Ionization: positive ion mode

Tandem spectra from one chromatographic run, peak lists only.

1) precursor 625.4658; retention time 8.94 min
540.0079   6, 622.0291   100, 623.0313   28, 625.4656   13

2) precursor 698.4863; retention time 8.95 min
79.0646   4, 109.1029   3, 161.1159   3, 177.1122   3, 188.1078   3, 192.9138   4, 195.9223   3, 300.0752   3, 431.2831   4, 445.3237   3, 471.3225   3, 505.3237   4, 522.3021   3, 525.3413   3, 559.4757   4, 638.7747   5, 661.7944   4, 695.5474   7, 696.0428   3, 696.4663   5, 696.5434   8, 698.4857   100

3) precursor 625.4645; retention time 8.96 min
540.0056   6, 622.0289   100, 623.0312   27, 625.4650   15

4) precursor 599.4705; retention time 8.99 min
91.9771   6, 95.0834   6, 99.0794   9, 157.1133   5, 167.1135   7, 209.1408   8, 247.8311   10, 268.1992   6, 273.8692   7, 286.8698   6, 289.1458   6, 302.2447   7, 311.3058   8, 317.1716   9, 319.1725   8, 411.3636   100, 412.3686   50, 525.3345   6, 554.3654   6, 597.4030   8, 597.4725   44, 597.9216   9

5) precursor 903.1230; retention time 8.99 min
145.0901   10, 191.0672   10, 197.0478   8, 233.1788   9, 235.1666   8, 261.2053   9, 291.2085   11, 295.6983   10, 321.1767   9, 365.1983   12, 502.3817   11, 531.2962   8, 558.4230   10, 569.5600   11, 611.3701   10, 844.2319   9, 899.5948   14, 899.6670   14, 900.1434   18, 900.6353   23, 900.7016   9, 903.1172   100

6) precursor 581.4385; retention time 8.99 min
117.0898   4, 158.9953   4, 171.1021   5, 177.1147   4, 219.1754   4, 231.0695   5, 259.1064   5, 270.2855   5, 281.2873   5, 393.3766   5, 395.3185   5, 416.8900   4, 436.0070   4, 541.9670   5, 578.4474   6, 578.5659   5, 579.2449   5, 579.3358   8, 579.4653   11, 579.5435   14, 579.8495   5, 581.4408   100

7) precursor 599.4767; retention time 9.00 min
317.1733   4, 411.3624   100, 412.3667   33, 597.4689   17, 599.4838   35

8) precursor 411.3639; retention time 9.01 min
83.0876   11, 92.0182   7, 95.0846   13, 98.9852   10, 109.0965   7, 121.1030   7, 125.1343   10, 128.1057   7, 133.1020   12, 173.1328   7, 177.1586   10, 205.1610   8, 281.2223   7, 301.2824   7, 367.3308   7, 396.1839   7, 396.4204   10, 409.2498   9, 409.2977   15, 409.3808   18, 409.4215   8, 411.3651   100

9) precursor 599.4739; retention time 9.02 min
156.1145   5, 317.1700   15, 393.3475   5, 395.3412   5, 411.3637   100, 412.3663   33, 413.3683   5, 597.4729   13

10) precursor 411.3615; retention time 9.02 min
123.0798   10, 139.1162   12, 147.1229   10, 149.1338   10, 150.1362   8, 164.1245   8, 173.1482   8, 177.1622   8, 185.1216   10, 187.1451   13, 225.1453   9, 229.1329   8, 251.0933   8, 251.1309   9, 255.2122   10, 269.1526   17, 301.2986   11, 309.1298   11, 377.2858   9, 393.3551   9, 396.4237   10, 411.3656   100

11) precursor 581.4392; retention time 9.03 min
117.0873   2, 174.1119   2, 191.1410   2, 252.2303   2, 270.2866   3, 279.2781   2, 281.3064   2, 282.2812   2, 368.3331   2, 384.1093   2, 425.2554   2, 436.2764   2, 558.0079   2, 561.4572   2, 565.5323   2, 578.5102   3, 578.5554   6, 578.5973   3, 579.4019   2, 579.5004   2, 579.5432   5, 581.4389   100

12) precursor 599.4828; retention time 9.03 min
99.1291   2, 109.1031   2, 137.1018   4, 177.1082   3, 273.1932   2, 283.2603   3, 305.8753   2, 317.1733   28, 318.1728   4, 319.1886   2, 341.1707   2, 343.3234   3, 394.3364   3, 409.4131   2, 411.3670   33, 412.3641   9, 467.3117   5, 505.3351   2, 596.4328   4, 596.4944   4, 597.4709   13, 599.4857   100

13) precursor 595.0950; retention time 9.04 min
89.0609   55, 99.0839   39, 108.0940   35, 123.1112   39, 157.0992   33, 183.1029   35, 188.0072   39, 203.0549   36, 243.1606   69, 298.8802   43, 310.3110   69, 310.3394   44, 357.2603   74, 406.3775   37, 411.3605   100, 563.3599   36, 591.5613   52, 591.6441   35, 592.6080   46, 593.4581   38, 593.5012   54, 593.5477   54

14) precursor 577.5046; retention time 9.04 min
106.0856   25, 117.0896   55, 127.1450   30, 211.2451   50, 219.1469   21, 240.8902   21, 251.2082   21, 259.1684   21, 269.2887   60, 275.2018   22, 280.2677   36, 299.3107   29, 327.3351   31, 349.2019   21, 462.3348   21, 538.8155   21, 560.5165   21, 574.4848   49, 575.3259   28, 575.4126   100, 575.4537   40, 577.4971   23

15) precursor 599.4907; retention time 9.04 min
103.0779   3, 139.0811   3, 159.1139   4, 163.1152   3, 215.1567   2, 227.8087   2, 247.8226   4, 305.8621   2, 313.2032   3, 317.1738   10, 318.1741   5, 319.1868   6, 367.1763   3, 394.3380   2, 411.3613   20, 412.3729   12, 542.7690   3, 582.5276   3, 595.5641   3, 596.5106   3, 597.4674   13, 599.4881   100

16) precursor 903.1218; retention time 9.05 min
95.0951   8, 129.0540   5, 151.1250   10, 155.1356   6, 286.1870   5, 482.2340   6, 531.3852   6, 583.3495   6, 606.9053   6, 725.5292   6, 734.5627   8, 751.2615   6, 795.5332   8, 833.1540   7, 853.5732   6, 870.9716   5, 899.6035   9, 899.6812   11, 900.6553   6, 900.7134   7, 901.4319   5, 903.1284   100

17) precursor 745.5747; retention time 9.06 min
127.1508   6, 175.1288   6, 202.1207   6, 219.1655   5, 254.1508   8, 272.1841   6, 297.1905   6, 320.2089   7, 409.7499   6, 410.2437   6, 429.2791   8, 456.2892   8, 459.3375   7, 493.3184   6, 651.5277   7, 692.4496   5, 741.5667   6, 741.6092   6, 742.5936   6, 742.8405   6, 743.5687   37, 745.5772   100

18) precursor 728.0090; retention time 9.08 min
81.0341   26, 121.1008   19, 145.0786   19, 169.0815   19, 190.9037   20, 245.1653   16, 253.8490   17, 315.1996   21, 408.2883   16, 467.3268   16, 469.2858   15, 565.3049   18, 672.4283   16, 672.8811   27, 686.4397   20, 724.4927   22, 724.5709   19, 724.6160   20, 725.0291   25, 725.5450   35, 726.5013   18, 727.9996   100

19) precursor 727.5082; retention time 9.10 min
159.9396   4, 173.1641   6, 241.2203   5, 262.2629   4, 435.2811   4, 445.2575   4, 447.2945   4, 541.8724   5, 561.3087   4, 569.2983   4, 691.3487   4, 707.1539   4, 723.6269   4, 724.4853   4, 724.5687   13, 724.6175   4, 725.0282   6, 725.1710   4, 725.4854   4, 725.5393   9, 725.5851   6, 727.5043   100

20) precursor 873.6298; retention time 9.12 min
125.0969   4, 146.0994   3, 193.0838   4, 195.1472   5, 227.2051   4, 243.1565   3, 273.2224   5, 313.2004   3, 364.3192   4, 372.2263   4, 407.2535   4, 409.7616   4, 411.0735   4, 506.4060   4, 535.4310   3, 554.3840   3, 561.3605   4, 705.4947   4, 709.0015   5, 870.6566   6, 871.6522   4, 873.6268   100

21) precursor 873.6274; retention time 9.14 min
90.9774   4, 111.0791   5, 190.9005   6, 273.1848   6, 282.2834   5, 380.2537   4, 397.3062   4, 408.9591   4, 432.9282   5, 435.8073   5, 572.4178   4, 587.3005   4, 647.5070   4, 670.9588   5, 703.5007   4, 707.1434   4, 828.2842   4, 869.6097   7, 869.8561   4, 870.6199   5, 870.6631   4, 873.6248   100

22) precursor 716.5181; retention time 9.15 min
81.0324   24, 115.1105   51, 117.0901   67, 173.1511   48, 185.1340   50, 214.1548   100, 231.1942   21, 233.1745   26, 243.1782   34, 267.1733   16, 272.1972   28, 273.1931   14, 291.2118   17, 301.2197   25, 342.7594   14, 371.2547   17, 429.2787   21, 487.3219   14, 661.4590   21, 713.4791   17, 713.5460   41, 714.5533   27

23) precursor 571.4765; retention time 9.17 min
111.1163   7, 131.0320   6, 173.1029   5, 200.1209   6, 269.9368   4, 390.3298   6, 397.3594   4, 411.3680   100, 412.3648   42, 413.9856   6, 427.9879   6, 490.0095   6, 540.0093   5, 569.1674   5, 569.4143   8

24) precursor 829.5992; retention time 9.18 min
87.0491   2, 180.1392   2, 227.2388   2, 264.1860   2, 265.8419   2, 283.2678   3, 336.8745   2, 372.2316   3, 657.5122   2, 663.1755   2, 668.5775   3, 770.5323   4, 771.1838   4, 795.0831   2, 813.6069   2, 823.4506   2, 825.6083   4, 825.6520   4, 826.6620   7, 827.5776   4, 827.6860   4, 829.6005   100

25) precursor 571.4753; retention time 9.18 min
177.1608   6, 202.1291   4, 219.0619   5, 237.1202   4, 257.0949   6, 271.2120   6, 285.1247   4, 287.1601   4, 295.1456   4, 310.3141   7, 327.3385   4, 411.3624   100, 412.3668   54, 413.3633   9, 447.3654   7, 511.3788   5, 569.5704   4

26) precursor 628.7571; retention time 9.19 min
81.0324   22, 100.0887   9, 101.0968   10, 108.0832   12, 157.1275   9, 159.1221   11, 175.0849   9, 186.1225   37, 233.1775   12, 273.1912   16, 302.7047   9, 369.1917   14, 446.8435   10, 447.3025   11, 457.2069   10, 625.0499   14, 625.1271   10, 625.4961   37, 625.5651   10, 626.0345   13, 626.4772   14, 628.7559   100

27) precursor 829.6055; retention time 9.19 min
117.0955   13, 159.0266   6, 195.0990   7, 252.0551   7, 268.8189   8, 284.8166   6, 319.1523   7, 487.6707   8, 511.2576   7, 514.3668   6, 655.9228   7, 663.4911   7, 746.1633   7, 762.2744   7, 770.9619   7, 797.6141   10, 825.6418   8, 826.6544   14, 826.8627   7, 827.5319   9, 827.6771   8, 829.6022   100

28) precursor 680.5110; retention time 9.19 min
108.0970   17, 117.0877   16, 137.1130   18, 138.1094   16, 183.1070   17, 233.1705   19, 267.1778   17, 283.1631   15, 429.2181   16, 444.3385   16, 456.3177   17, 569.3657   16, 657.5099   17, 674.8336   17, 677.3930   19, 677.4586   62, 677.7908   86, 677.8538   19, 678.1285   47, 678.4211   23, 678.4658   47, 680.5095   100

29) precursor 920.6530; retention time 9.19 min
87.0467   47, 117.0880   73, 331.2323   45, 360.2467   84, 389.7746   48, 447.3085   62, 458.7974   60, 499.3837   48, 563.3732   69, 621.4347   59, 622.4227   55, 646.3784   47, 675.4337   56, 737.5029   74, 789.9944   81, 790.0460   48, 853.5615   51, 863.2442   47, 916.6281   53, 917.5890   48, 917.6392   59, 918.6510   100

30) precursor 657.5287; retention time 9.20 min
87.0441   6, 99.0803   7, 115.0741   10, 117.0932   12, 175.1321   10, 176.1352   11, 195.1485   6, 206.1376   6, 215.1474   8, 233.1776   7, 263.2047   8, 324.1782   6, 336.9812   8, 351.7221   6, 365.2561   6, 401.2260   6, 403.2482   16, 429.2852   6, 456.0880   6, 461.3097   8, 655.4965   17, 657.5333   100

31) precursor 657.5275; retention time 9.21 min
99.0821   17, 108.0867   11, 117.0906   28, 118.0955   10, 175.1376   10, 180.0720   7, 214.1280   7, 225.8262   8, 233.1715   8, 274.8319   10, 331.1797   8, 351.2345   8, 401.2364   11, 403.2449   8, 518.8467   7, 547.8759   8, 563.3796   7, 640.4075   8, 654.4749   13, 654.5386   9, 655.5071   24, 657.5212   100

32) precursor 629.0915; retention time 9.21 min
117.0908   13, 157.1173   16, 175.1350   12, 208.9139   17, 214.1125   11, 215.1454   18, 235.1322   10, 283.2595   13, 305.8663   16, 331.1129   10, 355.1466   11, 373.2186   11, 380.7470   13, 411.3720   11, 467.8372   11, 501.4099   11, 621.7678   14, 625.3685   12, 625.4809   11, 627.4639   12, 627.5045   21, 629.0956   100

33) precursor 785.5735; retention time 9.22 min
89.0561   2, 115.0815   3, 149.1366   3, 157.0982   2, 173.0836   3, 181.1509   2, 335.2258   3, 390.2181   2, 403.1772   2, 453.2846   2, 503.2972   4, 527.3152   2, 547.4621   2, 781.5533   4, 782.4616   3, 782.6197   3, 783.4877   5, 783.5287   4, 783.5954   5, 783.6667   2, 784.0563   4, 785.5733   100

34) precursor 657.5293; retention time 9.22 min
99.0802   6, 117.0898   7, 214.1423   5, 215.1510   5, 233.1739   6, 262.8393   4, 269.1347   4, 288.0429   4, 291.2100   5, 332.2137   5, 350.2677   4, 351.2438   4, 389.2487   5, 402.7592   5, 418.3473   4, 577.3745   4, 644.5227   5, 654.5186   7, 654.9625   5, 655.4521   5, 655.4991   22, 657.5275   100

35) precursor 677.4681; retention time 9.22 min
87.0456   100, 137.1092   61, 157.1223   93, 166.1255   63, 186.1232   59, 204.1581   69, 207.1278   83, 233.1713   96, 233.1916   85, 255.1509   59, 279.2031   63, 344.1684   59, 442.3561   59, 505.3372   70, 531.5926   76, 548.3785   57, 588.4568   57, 674.3894   57, 674.9382   65, 675.4702   100, 675.5190   91, 675.5759   63

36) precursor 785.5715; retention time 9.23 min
99.1186   3, 108.0846   3, 117.0901   3, 157.0910   3, 175.1301   4, 181.0872   3, 232.1311   3, 254.1878   4, 273.1889   3, 283.2641   8, 297.1333   3, 377.2332   3, 391.2860   4, 506.3173   3, 617.5172   3, 726.8132   3, 728.1457   3, 781.6160   9, 783.1982   5, 783.5453   7, 783.6531   4, 785.5796   100

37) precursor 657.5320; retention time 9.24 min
85.1024   6, 99.0861   7, 108.0863   8, 115.0735   5, 117.0819   8, 175.1391   10, 222.1276   5, 248.1644   5, 267.1712   6, 275.1945   5, 281.8495   5, 370.2218   5, 389.2459   5, 390.3136   8, 408.2546   5, 489.3246   5, 538.8400   7, 613.5900   5, 621.4108   5, 655.4832   11, 655.5242   8, 657.5248   100

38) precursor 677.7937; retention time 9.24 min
81.0319   59, 117.0905   35, 134.0972   34, 191.0276   47, 243.1375   40, 306.2094   55, 366.2325   57, 390.2823   45, 424.1757   37, 424.2894   39, 463.2867   35, 519.3336   39, 613.5485   36, 653.0491   39, 674.4998   41, 674.6282   46, 675.3423   34, 675.4765   79, 675.5220   54, 675.6138   38, 675.6569   53, 677.7856   100

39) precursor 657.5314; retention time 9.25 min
99.0448   5, 99.0794   4, 115.0765   4, 117.0919   9, 146.0837   5, 175.1313   5, 197.1269   4, 227.8040   6, 229.1255   6, 253.1315   4, 267.1540   4, 305.8822   4, 306.2047   5, 335.2223   5, 383.2200   7, 402.2475   5, 403.2424   7, 534.8574   5, 563.3848   9, 655.4664   8, 655.5034   13, 657.5232   100

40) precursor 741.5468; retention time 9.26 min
133.0867   3, 137.1073   2, 145.1042   2, 214.1483   3, 221.1156   2, 243.1593   3, 301.2112   4, 302.0408   2, 359.0843   3, 434.8000   3, 459.4133   2, 485.2789   3, 590.9200   3, 610.9620   2, 629.5156   2, 721.6146   2, 737.4649   3, 738.5392   3, 739.4692   5, 739.5161   6, 739.5641   6, 741.5496   100

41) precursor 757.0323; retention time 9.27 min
155.0767   6, 165.1192   6, 175.1326   7, 185.1306   7, 230.1456   7, 282.2774   13, 374.2476   6, 418.3395   12, 468.2919   7, 505.4041   8, 523.3936   9, 602.4206   9, 632.4318   7, 709.2927   7, 753.4771   8, 753.5856   16, 754.0288   10, 754.5552   10, 754.5975   6, 755.2304   7, 755.5049   13, 757.0294   100

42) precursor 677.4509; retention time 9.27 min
85.0664   48, 138.0927   48, 141.0439   44, 175.1304   35, 216.1011   49, 219.1798   39, 253.1949   41, 261.1519   39, 309.2490   37, 375.2326   37, 381.1793   41, 391.2076   38, 466.3842   39, 565.4061   41, 634.6133   42, 674.5015   58, 674.6155   48, 674.9519   49, 675.4474   58, 675.5251   100, 675.5853   51, 675.7820   52

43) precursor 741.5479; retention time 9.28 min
81.0327   2, 108.0875   2, 117.0885   3, 214.1546   3, 233.1784   3, 243.1744   2, 289.2434   2, 309.2046   2, 358.9467   2, 427.9464   2, 449.2690   2, 486.3020   2, 543.3652   2, 720.4008   2, 720.6362   3, 737.6363   3, 738.4893   2, 738.5342   2, 739.0213   2, 739.5391   2, 739.5999   5, 741.5476   100

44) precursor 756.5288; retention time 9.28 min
217.1058   6, 219.0603   6, 261.0879   8, 282.2764   12, 283.2672   9, 286.1960   7, 429.2628   8, 447.3086   6, 467.3180   6, 475.3066   7, 496.9727   6, 498.3028   6, 506.3826   8, 555.2885   7, 675.5180   6, 750.6400   7, 752.9882   10, 753.5447   8, 754.0578   18, 754.5541   8, 754.8405   9, 756.5282   100

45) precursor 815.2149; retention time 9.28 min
147.0650   15, 149.0469   16, 221.0873   38, 222.0786   17, 225.0456   15, 239.0943   21, 281.0511   42, 282.0525   17, 283.2577   12, 295.1070   13, 299.0620   20, 355.0698   100, 356.0604   21, 357.0684   25, 360.0357   16, 400.9848   13, 503.1099   22, 577.1135   21, 755.8391   13, 811.6023   15, 812.5625   13, 813.6279   22

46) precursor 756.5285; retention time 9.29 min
113.1319   4, 115.1122   5, 117.0932   5, 118.0915   3, 173.0793   4, 203.1094   4, 282.2732   4, 304.0541   3, 319.1630   4, 412.3811   4, 523.3882   4, 678.2335   4, 746.4301   4, 751.1086   4, 752.5484   3, 753.5703   12, 753.6238   10, 754.0382   10, 754.1874   5, 754.5225   7, 754.5781   6, 756.5295   100

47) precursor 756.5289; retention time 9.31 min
99.0776   3, 117.1037   3, 130.0968   3, 159.1486   4, 175.1313   7, 264.1780   3, 270.2522   3, 311.2818   3, 367.7317   3, 411.3762   3, 473.3494   3, 485.3766   3, 495.4042   3, 663.1759   3, 753.1435   3, 753.4453   4, 753.5390   4, 754.0560   7, 754.3531   4, 754.5401   7, 754.6157   4, 756.5289   100

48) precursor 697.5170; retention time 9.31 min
124.0457   5, 181.0829   5, 190.9015   12, 219.1602   4, 235.1596   8, 249.1117   6, 272.1553   5, 283.2625   8, 294.2094   5, 320.1461   5, 358.8366   5, 359.1488   6, 429.3656   6, 470.3643   5, 667.2220   5, 681.5089   6, 693.5722   6, 695.0134   7, 695.4402   5, 695.4880   6, 695.5374   8, 697.5209   100

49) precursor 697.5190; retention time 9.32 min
89.0577   3, 99.0818   3, 117.0855   3, 133.0816   2, 137.1071   2, 157.1244   2, 179.0641   2, 186.1200   3, 190.8962   5, 195.1458   2, 269.1438   2, 283.2627   5, 301.2002   3, 367.1651   2, 415.2747   2, 443.2975   3, 689.5264   3, 694.4506   3, 694.5114   6, 695.4752   3, 695.5392   8, 697.5199   100

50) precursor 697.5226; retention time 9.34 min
108.0845   3, 117.0955   2, 175.1396   2, 190.9013   6, 196.0356   3, 215.1548   2, 243.1451   2, 310.1966   2, 312.1544   2, 350.2688   3, 445.3096   2, 447.2894   2, 473.9806   2, 519.3217   3, 530.1715   2, 647.1277   3, 689.5095   2, 694.4526   3, 694.9804   4, 695.4388   4, 695.5225   5, 697.5223   100

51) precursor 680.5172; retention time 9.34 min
95.0898   5, 139.0766   8, 219.1555   4, 253.2965   5, 264.1445   5, 301.1465   6, 311.2928   6, 429.2709   4, 505.3081   5, 595.1882   4, 608.7472   4, 623.2228   6, 677.4609   10, 677.5821   4, 677.7917   14, 678.4614   7, 678.5015   6, 678.5749   5, 678.6284   5, 678.8181   8, 678.9323   5, 680.5160   100

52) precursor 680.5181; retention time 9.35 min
99.1195   6, 101.0963   7, 113.0731   7, 215.1629   10, 228.2144   6, 244.1557   9, 280.2611   6, 370.3379   6, 377.1745   6, 473.3728   7, 488.2915   6, 611.9933   6, 629.4202   6, 677.4705   12, 677.5223   7, 677.7969   16, 677.8995   6, 678.1244   8, 678.4763   6, 678.5280   17, 678.5790   20, 680.5121   100

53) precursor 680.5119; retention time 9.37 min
140.0774   8, 166.1264   8, 175.1345   7, 205.0808   7, 233.1713   13, 259.1116   7, 312.2572   8, 341.2856   7, 385.2302   9, 385.3909   12, 401.2276   13, 487.3843   8, 569.3112   10, 653.9568   9, 676.9503   9, 677.4547   11, 677.5275   10, 677.7963   8, 678.0247   9, 678.1211   20, 678.5572   17, 680.5135   100

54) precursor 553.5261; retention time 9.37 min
130.0882   5, 252.2656   10, 254.2487   15, 255.2521   4, 264.2676   13, 265.2755   6, 282.2827   15, 283.2796   4, 297.2906   7, 298.2911   5, 298.3454   7, 325.3211   8, 326.3094   7, 506.5121   8, 535.5218   7, 536.5111   18, 550.5505   7, 550.6320   100, 551.6288   44, 553.5206   9

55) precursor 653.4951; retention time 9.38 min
81.0693   2, 124.1098   3, 175.1510   3, 195.8022   3, 243.1173   3, 247.8315   3, 283.2652   3, 297.1745   3, 301.1967   3, 305.8675   3, 373.1422   2, 373.2431   4, 402.2623   4, 438.2848   4, 558.3563   3, 609.4331   2, 650.4788   3, 650.5798   4, 651.3626   3, 651.4155   3, 651.4931   5, 653.4973   100

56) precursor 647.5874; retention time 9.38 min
79.0664   14, 117.0944   14, 149.0998   14, 154.0912   15, 171.1249   69, 175.1285   16, 190.9017   15, 204.1550   18, 255.1583   13, 282.2746   21, 289.2006   12, 391.3431   21, 409.3544   100, 410.3618   15, 411.3653   16, 459.1562   13, 612.4103   15, 626.5696   13, 631.6203   15, 645.4496   15, 645.5093   38, 647.5869   95

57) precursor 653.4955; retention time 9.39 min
127.1567   3, 158.1270   2, 158.9621   3, 175.1321   4, 183.2147   2, 217.1115   3, 227.1257   2, 233.1669   4, 244.1711   2, 248.1640   4, 283.2719   5, 287.1900   5, 313.2086   3, 358.7714   2, 362.2473   2, 397.2884   3, 650.4296   2, 651.4148   4, 651.4738   3, 651.5062   4, 651.9810   2, 653.4965   100

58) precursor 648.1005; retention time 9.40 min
108.0860   12, 154.0979   14, 171.1231   58, 224.1706   16, 233.1743   20, 244.1738   12, 253.8602   13, 266.1949   16, 281.2680   11, 291.2191   11, 293.1595   12, 302.2013   11, 325.2170   15, 325.8860   11, 364.2454   11, 409.3549   64, 465.3467   12, 505.3466   13, 641.1252   18, 645.4971   19, 646.5118   20, 648.1044   100

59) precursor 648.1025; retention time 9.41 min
87.0439   8, 108.0868   16, 117.0916   9, 154.0958   8, 171.1232   11, 201.1718   12, 215.1461   10, 323.0312   8, 393.3591   9, 406.3958   8, 409.3509   18, 409.3766   13, 411.3593   10, 456.8365   10, 514.8573   8, 626.5317   10, 631.5284   10, 642.7723   10, 645.4612   16, 645.4949   16, 646.4416   8, 648.1006   100

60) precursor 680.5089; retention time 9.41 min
137.1006   10, 137.1371   7, 138.1095   6, 166.1261   6, 169.1216   6, 206.1378   7, 251.1579   8, 269.0363   9, 311.1333   6, 352.9796   8, 353.2424   6, 369.3825   8, 401.2286   6, 411.2879   7, 431.7833   6, 498.3147   7, 677.4457   7, 677.5812   7, 678.0258   18, 678.4351   7, 678.5090   7, 680.5137   100

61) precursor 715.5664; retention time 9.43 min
163.1460   6, 237.1079   6, 275.1600   7, 341.2333   8, 352.1270   7, 355.2760   6, 429.2544   10, 486.3150   6, 487.3565   6, 543.3582   6, 588.1473   7, 621.4219   8, 627.6757   6, 693.7040   7, 711.5763   6, 711.8170   40, 712.1602   39, 712.5145   14, 712.5714   8, 713.1398   11, 713.5399   23, 715.5671   100

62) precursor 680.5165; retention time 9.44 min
108.0873   3, 137.1082   4, 169.1057   3, 201.1629   3, 287.1963   4, 325.1249   4, 331.7402   4, 345.0775   4, 353.2274   3, 374.1618   3, 390.2831   3, 401.2294   4, 502.2473   4, 510.3240   4, 513.2412   4, 606.4196   3, 652.2820   4, 660.7479   3, 677.1392   3, 677.5089   6, 678.5162   9, 680.5145   100

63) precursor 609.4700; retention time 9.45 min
137.0994   3, 245.1394   3, 261.1086   3, 282.3020   3, 283.1979   3, 283.2823   3, 286.9471   3, 388.2802   3, 401.2975   3, 438.2955   4, 439.2042   3, 563.2307   3, 591.5881   3, 606.4098   4, 606.4683   3, 606.5688   6, 606.9502   4, 607.3922   15, 607.4520   8, 607.5169   6, 607.5744   3, 609.4681   100
